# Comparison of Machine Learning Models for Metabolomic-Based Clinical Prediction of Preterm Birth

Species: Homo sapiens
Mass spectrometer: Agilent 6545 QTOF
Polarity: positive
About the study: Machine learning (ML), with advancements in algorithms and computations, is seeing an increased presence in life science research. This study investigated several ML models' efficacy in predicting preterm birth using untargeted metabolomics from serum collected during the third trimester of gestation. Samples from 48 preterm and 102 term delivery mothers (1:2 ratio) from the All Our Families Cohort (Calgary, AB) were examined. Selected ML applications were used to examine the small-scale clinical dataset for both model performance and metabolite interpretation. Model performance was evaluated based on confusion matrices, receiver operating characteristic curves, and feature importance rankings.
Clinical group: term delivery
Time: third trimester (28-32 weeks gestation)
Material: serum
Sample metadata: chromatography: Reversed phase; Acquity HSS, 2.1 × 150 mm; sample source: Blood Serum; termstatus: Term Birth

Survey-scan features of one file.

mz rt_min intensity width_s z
253.155 3.55 9.5e2 3 -
115.075 3.55 8.0e2 4 -
309.180 3.55 6.5e2 5 -
388.183 3.55 6.1e2 5 -
231.170 3.55 1.7e3 3 -
283.165 3.55 5.4e2 7 -
337.173 3.56 1.8e3 5 1
189.013 3.56 1.4e3 5 -
433.212 3.56 1.0e3 6 -
341.058 3.56 8.5e2 3 -
335.157 3.56 7.3e2 9 -
575.303 3.56 6.8e2 7 -
56.964 3.56 6.5e2 6 -
319.075 3.56 6.1e2 3 -
454.191 3.56 6.1e2 5 -
193.045 3.57 9.3e2 6 -
95.049 3.57 7.7e2 5 -
126.039 3.57 6.5e2 5 -
479.123 3.57 3.7e3 2 1
187.096 3.57 2.2e3 4 -
215.076 3.57 1.8e3 2 2
321.062 3.57 1.6e3 3 -
457.140 3.57 1.3e3 3 -
180.113 3.57 1.2e3 4 -
391.127 3.57 1.2e3 3 -
97.991 3.57 1.1e3 4 -
473.106 3.57 9.7e2 3 -
131.070 3.57 8.0e2 3 -
315.052 3.57 7.8e2 3 -
641.123 3.57 7.6e2 3 -
277.036 3.57 7.5e2 4 -
314.044 3.57 7.5e2 3 -
260.011 3.57 7.3e2 3 -
625.150 3.57 7.1e2 3 -
412.055 3.57 6.9e2 3 -
568.259 3.57 6.8e2 4 -
127.039 3.57 6.7e2 8 -
451.124 3.57 6.5e2 3 -
429.142 3.57 6.5e2 2 -
631.167 3.57 6.0e2 2 -
191.008 3.57 6.0e2 4 -
187.062 3.57 5.6e2 2 -
291.132 3.57 5.5e2 8 -
226.016 3.58 3.6e3 4 1
261.124 3.58 3.5e3 4 1
379.133 3.58 2.2e3 3 1
210.044 3.58 2.1e3 4 -
96.520 3.58 1.9e3 5 -
215.023 3.58 1.0e3 5 -
85.012 3.58 8.5e2 5 -
106.027 3.58 8.5e2 5 -
237.004 3.58 7.0e2 6 -
196.067 3.58 5.8e2 3 -
56.049 3.59 1.5e3 3 -
285.118 3.59 1.3e3 3 -
126.593 3.59 9.7e2 3 -
195.149 3.59 8.6e2 3 -
138.091 3.59 7.8e2 4 -
240.159 3.59 6.8e2 4 -
103.590 3.59 3.1e3 3 -
448.240 3.59 2.1e3 10 1
168.100 3.59 1.4e3 6 -
273.157 3.59 1.3e3 3 1
582.298 3.59 1.3e3 3 1
148.112 3.59 7.9e2 4 -
300.216 3.60 2.8e3 4 1
165.138 3.60 7.5e2 3 -
184.169 3.60 2.4e3 4 1
410.227 3.60 2.3e3 6 -
200.128 3.60 1.9e3 4 -
245.099 3.60 1.3e3 8 -
128.107 3.60 9.3e2 4 -
267.082 3.60 5.8e2 6 -
543.283 3.61 2.7e3 5 1
106.041 3.61 6.5e2 6 -
180.063 3.61 6.3e2 4 -
319.162 3.61 3.6e3 11 1
154.084 3.61 3.4e3 4 -
182.080 3.61 1.9e3 5 -
158.118 3.61 1.3e3 4 -
216.123 3.61 9.4e2 3 -
211.057 3.61 8.0e2 4 -
520.261 3.61 5.3e2 9 -
239.088 3.62 3.4e3 4 1
132.102 3.62 2.7e3 4 -
617.314 3.62 2.2e3 7 1
225.073 3.62 2.0e3 4 -
263.080 3.62 5.9e2 9 -
194.079 3.62 5.8e2 5 -
219.110 3.62 2.6e3 3 1
259.151 3.62 1.4e3 4 -
180.100 3.62 1.1e3 4 -
693.366 3.62 8.7e2 9 1
216.056 3.62 6.5e2 3 -
221.078 3.63 3.8e3 6 1
515.282 3.63 1.3e3 3 1
393.198 3.63 5.4e2 5 -
374.203 3.64 7.5e2 3 -
624.371 3.64 7.4e2 4 -
316.211 3.64 5.9e2 3 -
